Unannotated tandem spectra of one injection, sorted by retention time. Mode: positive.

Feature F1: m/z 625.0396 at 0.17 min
622.0288 [1.000] 623.0321 [0.172] 540.0059 [0.108] 477.9896 [0.041]

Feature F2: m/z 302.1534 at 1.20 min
243.1140 [1.000] 148.0754 [0.148] 180.0795 [0.139] 199.1229 [0.122] 244.1142 [0.112] 132.0677 [0.094] 197.1062 [0.063] 174.0556 [0.052]

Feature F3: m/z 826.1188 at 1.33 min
622.0276 [1.000] 188.0706 [0.367] 623.0316 [0.169] 205.0973 [0.124] 189.0763 [0.056]

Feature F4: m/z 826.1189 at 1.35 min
622.0289 [1.000] 188.0702 [0.338] 623.0349 [0.152] 205.0983 [0.143] 189.0747 [0.085]

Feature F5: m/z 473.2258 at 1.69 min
223.0720 [1.000] 195.0770 [0.578] 224.0753 [0.183] 116.0704 [0.125] 294.1465 [0.070] 144.0798 [0.056] 213.0855 [0.048]

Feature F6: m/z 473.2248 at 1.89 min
223.0718 [1.000] 195.0774 [0.666] 224.0740 [0.182] 116.0719 [0.146] 322.1397 [0.094] 294.1475 [0.088] 196.0814 [0.083] 225.0746 [0.044] 232.1439 [0.044]

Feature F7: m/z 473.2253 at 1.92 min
223.0720 [1.000] 195.0777 [0.520] 224.0740 [0.155] 294.1458 [0.108] 116.0712 [0.101] 196.0789 [0.046] 213.0883 [0.041]

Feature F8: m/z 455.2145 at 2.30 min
223.0724 [1.000] 195.0771 [0.719] 224.0749 [0.124] 116.0719 [0.102] 294.1447 [0.089] 196.0794 [0.088] 322.1393 [0.075] 157.0972 [0.043] 161.0712 [0.041]

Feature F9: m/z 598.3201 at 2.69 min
311.1722 [1.000] 410.2396 [0.745] 382.2439 [0.728] 254.1496 [0.386] 155.0826 [0.365] 598.3176 [0.365] 189.0881 [0.284] 283.1780 [0.240] 312.1752 [0.223] 226.1559 [0.204] 411.2442 [0.192] 383.2493 [0.168] 156.0860 [0.072] 285.1939 [0.067]

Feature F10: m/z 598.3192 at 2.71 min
311.1721 [1.000] 155.0825 [0.727] 382.2470 [0.575] 410.2387 [0.508] 189.0880 [0.403] 598.3192 [0.309] 226.1560 [0.297] 254.1504 [0.270] 283.1759 [0.215] 411.2422 [0.200] 312.1750 [0.181] 383.2507 [0.172] 129.1011 [0.138] 115.0865 [0.099]

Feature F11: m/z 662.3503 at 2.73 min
529.2791 [1.000] 402.2158 [0.785] 430.2105 [0.626] 373.1855 [0.471] 530.2803 [0.368] 345.1959 [0.367] 231.1138 [0.173] 622.0344 [0.159] 403.2249 [0.156] 374.1900 [0.147] 431.2112 [0.143] 472.2575 [0.136] 346.1973 [0.106] 531.2862 [0.080]

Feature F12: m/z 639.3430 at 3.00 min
329.1809 [1.000] 261.1241 [0.792] 639.3436 [0.601] 212.1066 [0.495] 283.1780 [0.400] 235.1454 [0.300] 330.1847 [0.271] 311.1738 [0.270] 70.0666 [0.234] 173.0935 [0.206] 187.1072 [0.205] 155.0811 [0.201] 127.0870 [0.190] 206.1176 [0.181]

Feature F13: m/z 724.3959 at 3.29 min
724.3945 [1.000] 230.1169 [0.424] 155.0837 [0.403] 189.0866 [0.356] 173.0923 [0.291] 325.1861 [0.252] 187.1101 [0.242] 410.2787 [0.230] 143.0826 [0.221] 415.1953 [0.202] 287.1330 [0.201] 129.1027 [0.199] 438.2653 [0.176] 115.0862 [0.173]

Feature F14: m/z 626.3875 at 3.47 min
623.0311 [1.000] 624.0332 [0.279] 541.0135 [0.113] 478.9913 [0.053] 559.0190 [0.041]

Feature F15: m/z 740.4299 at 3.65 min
414.2351 [1.000] 415.2376 [0.236] 214.1197 [0.227] 155.0814 [0.178] 268.1668 [0.177] 594.3619 [0.157] 740.4293 [0.138] 481.2774 [0.099] 327.2023 [0.078] 240.1717 [0.075] 595.3641 [0.072] 260.1623 [0.065] 527.3184 [0.062] 311.1731 [0.057]

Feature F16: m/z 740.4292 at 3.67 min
414.2374 [1.000] 173.0939 [0.251] 415.2358 [0.207] 214.1187 [0.188] 189.0886 [0.180] 268.1681 [0.165] 594.3532 [0.132] 155.0829 [0.124] 86.0979 [0.120] 70.0666 [0.119] 644.0145 [0.119] 325.1868 [0.112] 136.0777 [0.108] 327.2042 [0.106]

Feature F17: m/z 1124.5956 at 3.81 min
700.3254 [1.000] 1124.5967 [0.968] 215.1397 [0.705] 683.2993 [0.700] 425.2744 [0.649] 173.0926 [0.442] 701.3379 [0.415] 910.4620 [0.307] 189.0880 [0.297] 911.4668 [0.289] 684.3049 [0.246] 426.2809 [0.181] 584.2368 [0.176] 685.3003 [0.139]

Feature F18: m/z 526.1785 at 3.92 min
503.1619 [1.000] 485.1509 [0.630] 504.1642 [0.301] 405.1918 [0.111] 486.1604 [0.108] 505.1636 [0.100] 387.1847 [0.091] 369.1791 [0.063] 521.1744 [0.056] 487.1515 [0.053] 423.2065 [0.051] 461.1529 [0.046] 467.1292 [0.044]

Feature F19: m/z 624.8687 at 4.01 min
622.0291 [1.000] 623.0319 [0.177] 540.0076 [0.107] 477.9908 [0.042]

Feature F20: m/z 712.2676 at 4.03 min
712.2678 [1.000] 550.2159 [0.467] 551.2197 [0.139] 534.2493 [0.094] 568.2264 [0.065] 552.2170 [0.055] 409.2359 [0.043] 569.2307 [0.033] 535.2577 [0.020]

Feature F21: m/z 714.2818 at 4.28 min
714.2844 [1.000] 552.2337 [0.053] 698.3129 [0.047] 553.2371 [0.029] 536.2699 [0.027] 534.2151 [0.027]

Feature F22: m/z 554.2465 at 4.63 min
554.2462 [1.000] 536.2374 [0.122] 537.2396 [0.044] 518.2242 [0.027] 500.2137 [0.013] 538.2764 [0.011] 538.2397 [0.011] 551.3600 [0.010] 502.2623 [0.010] 520.2640 [0.009] 519.2265 [0.008] 501.2146 [0.008] 148.0037 [0.007] 484.2470 [0.007]

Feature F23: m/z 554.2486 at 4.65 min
554.2457 [1.000] 536.2344 [0.164] 148.0034 [0.060] 518.2241 [0.047]

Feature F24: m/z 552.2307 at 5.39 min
529.2152 [1.000] 511.2041 [0.943] 413.2388 [0.801] 395.2269 [0.748] 493.1937 [0.677] 530.2169 [0.400] 414.2396 [0.344] 431.2498 [0.333] 512.2089 [0.280] 547.2259 [0.246] 494.1943 [0.216] 396.2313 [0.197] 432.2563 [0.132] 495.2023 [0.094]

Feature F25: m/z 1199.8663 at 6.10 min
415.2828 [1.000] 416.2863 [0.259] 807.5740 [0.185] 433.2933 [0.127] 808.5777 [0.099] 417.2896 [0.042]

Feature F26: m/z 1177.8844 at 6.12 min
357.2798 [1.000] 358.2833 [0.254] 375.2901 [0.164] 785.5923 [0.112] 786.5957 [0.062] 339.2691 [0.062] 376.2933 [0.042]

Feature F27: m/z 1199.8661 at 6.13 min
415.2825 [1.000] 416.2859 [0.264] 413.2668 [0.196] 807.5733 [0.160] 433.2932 [0.141] 808.5770 [0.089] 414.2697 [0.054] 417.2884 [0.042]

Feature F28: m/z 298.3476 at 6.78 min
298.3454 [1.000] 186.2229 [0.141] 140.9152 [0.056]

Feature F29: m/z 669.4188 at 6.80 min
669.4188 [1.000] 622.0259 [0.198] 623.0191 [0.043]

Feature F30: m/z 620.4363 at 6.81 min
540.0068 [1.000] 477.9903 [0.394] 558.0167 [0.326] 393.9725 [0.239] 475.9942 [0.172] 455.9893 [0.162] 415.9734 [0.158] 541.0114 [0.142] 413.9762 [0.118] 331.9544 [0.098] 351.9611 [0.078] 457.9890 [0.074] 289.9433 [0.064] 395.9639 [0.060]

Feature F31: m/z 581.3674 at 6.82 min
581.3657 [1.000] 581.2650 [0.024]

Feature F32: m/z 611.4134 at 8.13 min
611.4124 [1.000] 283.2630 [0.069]

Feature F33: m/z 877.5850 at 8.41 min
877.5887 [1.000] 310.2786 [0.038]

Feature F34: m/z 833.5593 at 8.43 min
833.5601 [1.000]

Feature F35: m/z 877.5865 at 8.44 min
877.5845 [1.000] 519.2484 [0.035]

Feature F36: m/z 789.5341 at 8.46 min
789.5347 [1.000] 310.2826 [0.021] 309.2781 [0.012] 675.4534 [0.008] 732.5335 [0.008] 520.2610 [0.006] 658.4389 [0.006]

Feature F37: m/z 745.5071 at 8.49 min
745.5086 [1.000] 310.2822 [0.014] 309.2841 [0.007] 519.2688 [0.006]

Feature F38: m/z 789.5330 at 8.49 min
789.5314 [1.000] 310.2796 [0.015] 619.1804 [0.015] 787.5824 [0.014] 519.2575 [0.013] 769.5730 [0.013] 80.9470 [0.013]

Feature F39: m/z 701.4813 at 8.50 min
701.4819 [1.000] 701.3547 [0.008]

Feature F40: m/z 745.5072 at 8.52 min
745.5070 [1.000] 743.5032 [0.014]

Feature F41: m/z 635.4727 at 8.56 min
309.2804 [1.000] 310.2842 [0.298] 283.2665 [0.284] 311.2949 [0.168] 184.8927 [0.086] 133.0893 [0.078] 283.2361 [0.047]

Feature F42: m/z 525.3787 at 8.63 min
525.3770 [1.000] 522.5978 [0.331] 523.5997 [0.145]

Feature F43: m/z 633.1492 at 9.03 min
633.1494 [1.000] 357.0702 [0.106] 223.0631 [0.066] 355.0701 [0.060] 356.0736 [0.048] 225.0583 [0.041] 311.2966 [0.036] 373.1032 [0.033] 287.0123 [0.032] 268.9963 [0.031] 300.0643 [0.031] 309.2747 [0.027] 285.0106 [0.026] 207.0346 [0.025]

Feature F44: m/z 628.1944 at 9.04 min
355.0706 [1.000] 223.0650 [0.585] 299.0622 [0.361] 356.0712 [0.334] 285.0099 [0.304] 281.0514 [0.228] 267.0001 [0.195] 371.1016 [0.190] 225.0453 [0.181] 341.0220 [0.171] 359.0298 [0.169] 300.0647 [0.161] 357.0701 [0.157] 149.0460 [0.151]

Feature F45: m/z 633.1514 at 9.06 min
633.1497 [1.000] 357.0684 [0.105] 355.0703 [0.080] 356.0741 [0.055] 223.0646 [0.046] 299.0641 [0.046] 358.0676 [0.036] 225.0592 [0.035] 301.0620 [0.027] 283.2642 [0.026] 267.0014 [0.026] 372.1067 [0.025] 268.9955 [0.025] 73.0480 [0.024]

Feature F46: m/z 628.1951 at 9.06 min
355.0706 [1.000] 223.0645 [0.481] 299.0633 [0.343] 356.0712 [0.259] 285.0088 [0.227] 225.0431 [0.198] 359.0293 [0.186] 371.1017 [0.177] 281.0516 [0.174] 267.0002 [0.168] 357.0657 [0.139] 300.0634 [0.136] 341.0173 [0.122] 429.0878 [0.101]

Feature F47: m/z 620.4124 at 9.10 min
540.0071 [1.000] 477.9899 [0.316] 558.0167 [0.285] 393.9718 [0.211] 475.9919 [0.175] 455.9856 [0.167] 415.9731 [0.145] 413.9761 [0.116] 541.0073 [0.112] 331.9536 [0.108] 351.9582 [0.075] 457.9851 [0.066] 289.9440 [0.055] 287.9492 [0.051]

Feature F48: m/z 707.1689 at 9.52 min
707.1697 [1.000] 184.0753 [0.089] 357.0677 [0.069] 356.0721 [0.052] 223.0636 [0.043] 355.0724 [0.035] 361.0235 [0.024] 373.1018 [0.023] 358.0646 [0.022] 431.0898 [0.022] 301.0536 [0.021] 299.0599 [0.019] 287.0169 [0.017] 266.9981 [0.016]

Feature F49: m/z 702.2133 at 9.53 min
355.0693 [1.000] 223.0630 [0.479] 299.0620 [0.363] 359.0297 [0.334] 356.0730 [0.310] 285.0099 [0.293] 371.1022 [0.258] 184.0734 [0.249] 357.0686 [0.193] 341.0180 [0.171] 281.0498 [0.163] 429.0887 [0.149] 300.0634 [0.134] 267.0001 [0.121]

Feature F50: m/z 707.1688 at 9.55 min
707.1682 [1.000] 357.0692 [0.082] 223.0636 [0.049] 355.0681 [0.046] 184.0730 [0.044] 356.0709 [0.036] 361.0273 [0.034] 299.0627 [0.032] 359.0329 [0.026] 285.0109 [0.026] 371.1018 [0.025] 300.0645 [0.024] 358.0641 [0.024] 301.0620 [0.024]

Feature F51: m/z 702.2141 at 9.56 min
355.0711 [1.000] 223.0636 [0.416] 299.0618 [0.409] 356.0695 [0.379] 359.0302 [0.328] 285.0110 [0.256] 429.0878 [0.232] 371.1035 [0.197] 357.0707 [0.184] 341.0160 [0.181] 300.0627 [0.173] 184.0741 [0.157] 281.0517 [0.137] 297.0827 [0.134]

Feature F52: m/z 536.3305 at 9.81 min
282.2789 [1.000] 365.1678 [0.805] 309.1071 [0.646] 253.0423 [0.503] 499.2739 [0.320] 366.1714 [0.313] 281.2945 [0.267] 283.2845 [0.248] 299.3071 [0.190] 327.1208 [0.116] 421.2316 [0.103] 310.1091 [0.097] 363.7878 [0.090] 381.7951 [0.083]

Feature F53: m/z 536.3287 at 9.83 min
282.2792 [1.000] 365.1667 [0.308] 309.1076 [0.261] 283.2827 [0.184] 299.3055 [0.184] 281.2992 [0.167] 499.2743 [0.153] 253.0448 [0.134] 366.1694 [0.077] 422.2471 [0.073] 310.1178 [0.059] 223.0659 [0.050] 184.8923 [0.045] 363.7883 [0.044]

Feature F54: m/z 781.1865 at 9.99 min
781.1892 [1.000] 355.0715 [0.137] 357.0661 [0.127] 356.0746 [0.074] 299.0618 [0.064] 300.0669 [0.051] 358.0664 [0.051] 223.0656 [0.050] 361.0243 [0.050] 301.0616 [0.049] 371.1012 [0.049] 373.1005 [0.048] 429.0879 [0.047] 285.0106 [0.045]

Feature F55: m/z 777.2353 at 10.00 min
355.0707 [1.000] 356.0720 [0.435] 299.0630 [0.397] 371.1018 [0.391] 359.0278 [0.388] 223.0641 [0.331] 429.0895 [0.283] 281.0515 [0.279] 285.0106 [0.233] 357.0691 [0.224] 341.0189 [0.137] 372.1032 [0.133] 300.0617 [0.112] 445.1216 [0.109]

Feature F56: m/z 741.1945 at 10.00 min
299.0623 [1.000] 359.0284 [0.525] 281.0509 [0.441] 149.0457 [0.379] 415.0355 [0.312] 239.0954 [0.265] 341.0183 [0.265] 300.0626 [0.237] 167.0550 [0.219] 225.0439 [0.213] 282.0538 [0.195] 355.0716 [0.193] 221.0841 [0.170] 147.0657 [0.163]

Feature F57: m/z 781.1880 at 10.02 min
781.1873 [1.000] 357.0703 [0.145] 355.0702 [0.138] 299.0618 [0.089] 223.0649 [0.072] 356.0741 [0.060] 301.0610 [0.059] 300.0649 [0.054] 361.0301 [0.043] 287.0091 [0.040] 359.0254 [0.040] 225.0444 [0.039] 360.0303 [0.038] 149.0448 [0.037]

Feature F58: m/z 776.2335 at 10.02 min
355.0707 [1.000] 359.0293 [0.347] 299.0630 [0.341] 223.0632 [0.318] 356.0707 [0.311] 357.0681 [0.219] 371.1013 [0.212] 281.0520 [0.211] 285.0114 [0.203] 429.0914 [0.189] 341.0180 [0.153] 372.1027 [0.132] 300.0645 [0.120] 297.0831 [0.120]

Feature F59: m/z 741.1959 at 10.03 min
299.0619 [1.000] 281.0528 [0.563] 359.0312 [0.404] 300.0638 [0.333] 239.0950 [0.288] 149.0469 [0.258] 415.0332 [0.250] 341.0194 [0.242] 167.0563 [0.200] 225.0448 [0.182] 285.0087 [0.169] 355.0724 [0.169] 147.0659 [0.155] 221.0868 [0.139]

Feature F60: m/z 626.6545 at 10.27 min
623.0292 [1.000] 624.0346 [0.793] 541.0081 [0.164] 542.0119 [0.107] 625.0374 [0.104] 478.9911 [0.100] 559.0219 [0.083] 331.9537 [0.079] 190.9011 [0.065] 476.9963 [0.065] 560.0298 [0.061] 394.9795 [0.057] 540.0120 [0.048] 393.9702 [0.046]

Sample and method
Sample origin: Acinonyx jubatus
MS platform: maXis
Treatment: diet transition phase 2
Material: feces
Extract: 50% methanol
Method: C18 UHPLC, maXis Q-TOF, positive mode
Data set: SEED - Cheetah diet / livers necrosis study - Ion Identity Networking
